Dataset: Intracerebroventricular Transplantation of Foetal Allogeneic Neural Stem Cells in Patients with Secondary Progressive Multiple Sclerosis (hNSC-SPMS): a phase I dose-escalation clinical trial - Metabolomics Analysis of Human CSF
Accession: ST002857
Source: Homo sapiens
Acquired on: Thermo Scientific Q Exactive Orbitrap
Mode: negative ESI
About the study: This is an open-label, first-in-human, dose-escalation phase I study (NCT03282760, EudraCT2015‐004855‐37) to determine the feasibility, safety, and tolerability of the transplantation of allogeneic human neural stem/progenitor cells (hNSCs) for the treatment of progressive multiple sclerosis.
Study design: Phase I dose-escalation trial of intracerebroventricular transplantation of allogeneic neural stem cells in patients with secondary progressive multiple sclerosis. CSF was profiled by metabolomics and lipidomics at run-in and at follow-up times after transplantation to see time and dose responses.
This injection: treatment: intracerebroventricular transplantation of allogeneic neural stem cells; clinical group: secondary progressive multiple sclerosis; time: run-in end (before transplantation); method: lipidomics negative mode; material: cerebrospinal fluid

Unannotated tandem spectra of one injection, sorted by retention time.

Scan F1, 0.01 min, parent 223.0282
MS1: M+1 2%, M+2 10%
56.028 6
72.876 6
74.989 36
93.000 43
142.863 7
149.008 38
206.997 21
223.028 999

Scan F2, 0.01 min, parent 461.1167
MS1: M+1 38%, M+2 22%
89.041 843
177.963 48
281.015 242
282.996 72
331.017 49
339.002 156
371.066 999
378.678 50
445.088 80
461.115 52

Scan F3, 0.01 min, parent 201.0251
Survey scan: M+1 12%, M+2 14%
59.012 999
157.035 59
159.013 42
201.025 128

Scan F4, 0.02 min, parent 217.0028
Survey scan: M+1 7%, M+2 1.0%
59.012 999
174.992 324
217.002 178

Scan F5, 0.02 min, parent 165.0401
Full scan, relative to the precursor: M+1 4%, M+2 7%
74.989 48
93.000 77
149.009 999
165.040 153

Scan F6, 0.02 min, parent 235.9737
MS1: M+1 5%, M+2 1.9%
56.340 41
59.012 999
67.350 44
113.513 40
131.522 44
139.793 42
142.790 42
191.983 56
201.759 48

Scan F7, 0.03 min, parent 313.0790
71.900 51
74.989 86
91.021 999
93.000 123
223.027 83
297.047 64
308.177 53

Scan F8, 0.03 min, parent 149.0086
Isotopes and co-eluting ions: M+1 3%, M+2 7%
64.006 72
65.013 224
65.997 197
91.029 194
105.045 169
131.060 137
149.009 999

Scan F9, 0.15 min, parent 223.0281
74.989 26
79.001 6
93.000 41
149.008 34
206.996 30
223.028 999

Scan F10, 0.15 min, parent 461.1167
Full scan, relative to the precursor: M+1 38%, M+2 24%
89.041 908
108.965 47
202.945 41
224.190 50
266.781 54
281.015 305
282.996 73
339.004 111
355.036 81
371.066 999
445.086 131

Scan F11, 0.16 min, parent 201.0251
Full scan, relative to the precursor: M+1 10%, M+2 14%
59.012 999
157.035 53
159.014 56
201.025 149

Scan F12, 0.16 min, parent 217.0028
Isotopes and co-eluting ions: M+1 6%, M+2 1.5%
57.913 41
59.012 999
81.947 50
91.007 49
160.052 54
174.992 384
184.858 347
197.931 48
199.850 54
217.002 175

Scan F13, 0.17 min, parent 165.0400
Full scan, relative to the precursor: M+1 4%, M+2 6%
59.012 49
75.007 506
93.000 63
129.018 44
149.009 999
165.040 425

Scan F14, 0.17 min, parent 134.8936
59.012 7
72.992 8
75.007 73
89.023 5
99.924 37
134.893 999

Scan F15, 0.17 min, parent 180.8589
59.012 12
71.012 9
108.915 7
110.894 7
123.055 16
180.858 999

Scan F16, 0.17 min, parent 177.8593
63.095 12
65.013 19
66.999 11
77.983 12
106.040 27
118.930 14
120.055 80
145.890 25
177.859 999

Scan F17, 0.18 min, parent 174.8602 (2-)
59.012 20
71.012 31
87.007 62
92.927 495
115.002 76
116.927 60
174.860 999

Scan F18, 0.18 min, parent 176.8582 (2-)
94.924 488
176.858 999

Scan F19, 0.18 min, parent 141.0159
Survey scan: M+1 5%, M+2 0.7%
59.012 999

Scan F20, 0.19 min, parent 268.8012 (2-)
92.927 999
94.924 655
150.886 69
152.883 108

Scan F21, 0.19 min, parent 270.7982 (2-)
92.927 492
94.924 999
96.921 173
152.883 111
154.880 49

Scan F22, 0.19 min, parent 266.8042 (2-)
92.927 999
150.886 105

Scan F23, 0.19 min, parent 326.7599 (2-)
92.927 999
94.924 537
150.886 135
152.883 132
210.842 80

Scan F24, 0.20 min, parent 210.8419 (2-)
92.927 946
94.924 999

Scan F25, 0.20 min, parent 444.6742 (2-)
59.012 45
92.927 999
94.924 711
96.921 64
116.971 869
141.016 72
150.886 170
152.883 229
208.844 63
210.842 166
212.838 94
268.801 230
270.798 170

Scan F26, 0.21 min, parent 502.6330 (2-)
92.927 999
94.924 416
116.971 210
150.886 142
152.883 203
208.844 71
210.841 152
266.804 49
268.801 202
270.799 103

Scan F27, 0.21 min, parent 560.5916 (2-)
92.927 999
94.924 362
116.971 87
150.886 186
152.883 119
208.845 95
210.842 125
232.889 61
256.851 47
266.804 140
268.801 320
270.798 137
326.760 49

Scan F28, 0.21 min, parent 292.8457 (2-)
92.927 999
94.924 963
152.883 103

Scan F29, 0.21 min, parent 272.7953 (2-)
92.927 745
94.924 999
96.921 489
152.883 53
154.880 88

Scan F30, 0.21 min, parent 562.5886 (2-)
92.927 795
94.924 999
96.921 60
116.971 79
150.886 95
152.883 253
154.880 63
208.845 64
210.842 184
212.839 89
266.805 63
268.802 291
270.798 290
272.794 86
